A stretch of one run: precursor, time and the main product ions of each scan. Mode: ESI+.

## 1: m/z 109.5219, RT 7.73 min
77.9994=700, 86.0069=35, 87.0046=1000

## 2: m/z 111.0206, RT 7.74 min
56.9655=34, 78.9995=167, 79.0185=50
88.0048=1000, 97.0101=134

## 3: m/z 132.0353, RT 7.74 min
73.0473=95, 79.9972=131, 88.0048=1000
89.0024=504, 91.0577=132, 97.0099=155
98.0076=111, 99.0036=203, 115.9642=98
122.0195=562

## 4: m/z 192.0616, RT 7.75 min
82.0144=62, 100.0248=88, 105.0338=137
110.0091=293, 123.9646=149, 128.0195=1000
146.0296=103, 151.0352=89, 169.0347=66
173.0236=68

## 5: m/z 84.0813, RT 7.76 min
56.0502=1000, 58.0227=209, 84.0813=619

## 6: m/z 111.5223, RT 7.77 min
56.9654=58, 60.0451=41, 78.9996=204
79.0183=40, 79.9973=84, 88.0048=1000
89.0025=646, 97.0100=129, 98.0078=87

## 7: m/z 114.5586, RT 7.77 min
62.0245=76, 71.0298=203, 72.0814=37
73.0475=949, 74.0470=127, 74.0507=70
91.0010=35, 91.0579=1000, 92.0573=124
92.0611=73

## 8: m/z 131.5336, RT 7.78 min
73.0474=44, 78.9997=100, 79.0185=64
88.0048=1000, 91.0580=74, 97.0102=157
99.0037=151, 100.0143=52, 115.9644=115
122.0195=292

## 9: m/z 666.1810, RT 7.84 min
223.0417=115, 241.0524=263, 254.0595=78
282.0552=83, 283.0628=854, 300.0650=48
342.0521=60, 342.0758=1000, 342.0984=69
402.1585=40

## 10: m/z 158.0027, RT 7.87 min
56.9656=30, 78.9976=108, 97.0081=182
106.9924=713, 115.9643=75, 116.9621=37
116.9675=54, 125.0028=1000, 148.0186=54
158.0030=36

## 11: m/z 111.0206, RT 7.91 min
56.9654=36, 78.9995=224, 79.0184=48
88.0048=1000, 97.0100=94

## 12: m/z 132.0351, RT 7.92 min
73.0475=110, 78.9996=135, 79.9972=99
88.0048=1000, 89.0026=813, 91.0580=149
97.0100=131, 99.0038=312, 115.9644=126
122.0196=672

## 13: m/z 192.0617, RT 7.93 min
68.9828=43, 82.0143=57, 86.9932=47
100.0247=68, 110.0091=305, 123.9646=130
128.0195=1000, 146.0300=130, 151.0353=62
169.0347=59

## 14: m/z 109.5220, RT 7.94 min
77.9994=751, 86.0070=31, 87.0046=1000

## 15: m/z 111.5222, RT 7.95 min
56.9656=36, 78.9995=216, 79.0184=44
79.9973=163, 88.0048=1000, 89.0025=711
97.0101=118, 98.0076=55

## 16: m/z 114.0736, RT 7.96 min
71.0297=67, 72.9377=46, 73.0474=1000
91.0011=48, 91.0579=863, 114.0735=54

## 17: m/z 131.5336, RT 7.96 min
73.0473=39, 78.9996=130, 79.0184=102
88.0048=1000, 91.0580=36, 97.0101=109
99.0036=90, 111.0206=42, 115.9642=112
122.0194=235

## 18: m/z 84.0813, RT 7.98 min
56.0501=1000, 64.9119=259, 68.9509=253
84.0813=697

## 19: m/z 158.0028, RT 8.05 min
63.0027=37, 74.9381=41, 78.9976=139
97.0082=144, 106.9924=683, 115.9643=78
116.9676=85, 125.0028=1000, 148.0184=41
158.0028=66

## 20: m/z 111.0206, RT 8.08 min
56.9654=39, 78.9995=196, 79.0183=46
88.0048=1000, 97.0099=128

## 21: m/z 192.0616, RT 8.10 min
82.0146=80, 96.9957=49, 100.0248=78
110.0090=292, 123.9646=124, 128.0195=1000
146.0301=87, 151.0354=82, 168.9403=43
169.0348=60

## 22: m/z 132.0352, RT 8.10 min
78.9997=261, 79.0184=96, 88.0048=1000
89.0025=956, 91.0580=147, 97.0101=254
98.0079=190, 99.0038=243, 115.9644=182
122.0194=761

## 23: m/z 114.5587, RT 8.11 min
62.0245=101, 71.0297=296, 72.0815=62
73.0475=979, 74.0470=137, 74.0508=81
91.0010=47, 91.0579=1000, 92.0575=126
92.0611=74

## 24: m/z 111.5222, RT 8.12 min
56.9654=41, 78.9996=283, 79.0185=49
79.9973=170, 88.0048=1000, 89.0025=755
97.0099=169, 98.0078=83

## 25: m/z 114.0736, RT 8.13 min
71.0297=62, 72.9377=80, 73.0474=1000
91.0010=78, 91.0579=846, 114.0737=66

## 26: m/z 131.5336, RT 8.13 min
73.0475=43, 78.9996=149, 79.0185=103
88.0048=1000, 91.0580=40, 97.0101=136
99.0038=71, 111.0206=38, 115.9645=106
122.0194=184

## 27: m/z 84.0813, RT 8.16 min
56.0502=1000, 73.8736=180, 84.0813=928

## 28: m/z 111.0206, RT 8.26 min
56.9655=42, 78.9996=239, 79.0185=50
88.0048=1000, 97.0101=98

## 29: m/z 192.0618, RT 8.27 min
82.0144=73, 100.0248=58, 110.0091=291
123.9645=123, 128.0195=1000, 146.0298=129
151.0354=83, 160.0571=55, 168.9401=43
169.0348=59

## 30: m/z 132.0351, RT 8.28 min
73.0475=82, 78.9996=118, 79.9974=79
88.0048=1000, 89.0025=753, 91.0579=80
97.0101=192, 99.0037=179, 115.9644=105
122.0195=476

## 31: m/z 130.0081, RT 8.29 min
60.9971=59, 78.9976=361, 85.0075=81
97.0081=1000, 98.9533=59, 120.0238=446
126.9722=83, 130.0080=133

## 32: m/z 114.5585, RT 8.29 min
62.0244=103, 71.0297=393, 72.0814=62
73.0474=735, 74.0470=89, 74.0507=72
91.0010=61, 91.0579=1000, 92.0574=96
92.0611=69

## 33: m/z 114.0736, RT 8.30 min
62.0245=49, 71.0297=128, 72.9378=75
73.0474=820, 91.0011=79, 91.0579=1000
114.0737=81

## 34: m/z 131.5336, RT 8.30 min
78.9996=162, 79.0185=62, 88.0048=1000
97.0101=140, 99.0038=58, 111.0204=32
115.9644=76, 122.0196=183

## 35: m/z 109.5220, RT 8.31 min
77.0015=32, 77.9994=780, 86.0070=30
87.0046=1000

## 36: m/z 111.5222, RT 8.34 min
56.9655=50, 60.0451=33, 78.9996=167
79.0185=56, 79.9973=159, 88.0049=1000
89.0025=695, 97.0100=120, 98.0077=87

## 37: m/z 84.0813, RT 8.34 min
56.0502=1000, 84.0813=797

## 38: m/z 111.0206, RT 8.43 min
56.9655=52, 60.0450=31, 78.9996=243
79.0186=41, 88.0048=1000, 97.0101=108

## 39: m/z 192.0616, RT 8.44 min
82.0143=74, 96.9957=34, 100.0247=85
110.0091=261, 123.9647=108, 128.0195=1000
146.0299=118, 151.0355=74, 168.9401=36
169.0348=56

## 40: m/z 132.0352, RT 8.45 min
78.9996=147, 79.9973=103, 88.0048=1000
89.0025=765, 97.0101=224, 98.0077=122
99.0037=118, 100.0142=74, 115.9642=161
122.0196=497

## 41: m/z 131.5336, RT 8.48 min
78.9995=94, 79.0186=57, 88.0048=1000
97.0102=149, 99.0039=77, 111.0206=42
115.9642=104, 116.9723=34, 122.0195=185

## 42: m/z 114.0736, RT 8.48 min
62.0245=69, 71.0298=242, 72.9377=112
73.0475=814, 91.0011=101, 91.0579=1000
114.0738=65

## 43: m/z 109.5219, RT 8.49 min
77.9994=785, 86.0069=38, 87.0046=1000

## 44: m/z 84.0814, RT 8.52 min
53.0029=157, 56.0502=1000, 84.0813=736

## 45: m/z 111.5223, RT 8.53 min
56.9655=55, 60.0451=32, 78.9996=280
79.0184=49, 79.9973=157, 88.0048=1000
89.0025=800, 97.0100=142, 98.0077=56

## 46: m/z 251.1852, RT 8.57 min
59.0498=788, 117.0910=117, 186.9180=251
204.9286=874, 209.9437=227, 209.9970=148
222.9390=135, 227.9442=1000, 227.9553=185
228.0088=112

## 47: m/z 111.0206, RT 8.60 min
56.9655=32, 78.9995=224, 79.0185=47
88.0048=1000, 97.0100=132

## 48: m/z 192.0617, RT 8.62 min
82.0144=40, 86.9932=62, 96.9955=33
100.0247=102, 110.0090=273, 123.9645=135
128.0194=1000, 146.0299=114, 151.0352=68
169.0348=76

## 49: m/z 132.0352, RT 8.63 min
78.9994=227, 79.9972=145, 88.0047=1000
89.0025=958, 97.0102=84, 98.0076=123
99.0036=151, 112.0182=84, 115.9641=114
122.0195=459

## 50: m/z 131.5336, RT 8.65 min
78.9995=96, 79.0183=79, 88.0048=1000
97.0101=166, 99.0036=50, 100.0143=37
111.0204=32, 115.9644=132, 122.0194=149

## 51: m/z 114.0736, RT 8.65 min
62.0245=322, 71.0298=834, 72.9378=274
73.0474=963, 81.9963=121, 90.9483=90
91.0012=402, 91.0579=1000, 97.0652=44
99.9278=43

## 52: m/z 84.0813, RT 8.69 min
56.0502=1000, 76.9254=198, 84.0813=710

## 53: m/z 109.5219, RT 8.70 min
77.9994=706, 86.0070=36, 87.0046=1000

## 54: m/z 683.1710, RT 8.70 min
147.0441=1000, 172.0239=45, 195.0398=391
209.0556=281, 237.0383=45, 237.0504=294
268.0406=47, 291.0853=60, 375.0823=242
465.7395=44

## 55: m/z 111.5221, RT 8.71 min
56.9654=52, 60.0450=35, 78.9995=221
79.0184=43, 79.9973=140, 88.0048=1000
89.0025=594, 97.0101=106, 98.0078=76

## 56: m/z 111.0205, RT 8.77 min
56.9654=35, 78.9995=188, 79.0183=36
88.0048=1000, 97.0100=87

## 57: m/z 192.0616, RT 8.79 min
82.0143=57, 86.9930=32, 100.0247=75
110.0090=258, 123.9645=118, 128.0194=1000
146.0299=147, 151.0352=95, 169.0345=64

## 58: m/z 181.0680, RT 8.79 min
56.9654=53, 98.9618=72, 111.9686=62
116.9722=620, 121.1013=39, 131.0857=1000
139.9879=336, 146.0631=53, 164.0736=80
181.0681=726

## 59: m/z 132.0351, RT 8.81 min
78.9996=162, 79.0185=88, 79.9973=107
88.0048=1000, 89.0025=777, 97.0101=137
98.0077=169, 99.0037=125, 115.9643=88
122.0194=299

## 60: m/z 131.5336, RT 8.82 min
78.9996=118, 79.0185=67, 88.0048=1000
91.0549=34, 97.0101=172, 99.0037=58
111.0206=57, 115.9644=116, 122.0194=158

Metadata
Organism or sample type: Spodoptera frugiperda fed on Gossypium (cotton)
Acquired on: Q Exactive
Preparation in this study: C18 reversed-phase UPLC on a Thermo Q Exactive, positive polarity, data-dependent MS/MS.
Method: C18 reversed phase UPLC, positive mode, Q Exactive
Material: larval faeces
Title: Massive Cotton pos gutcontent faeces
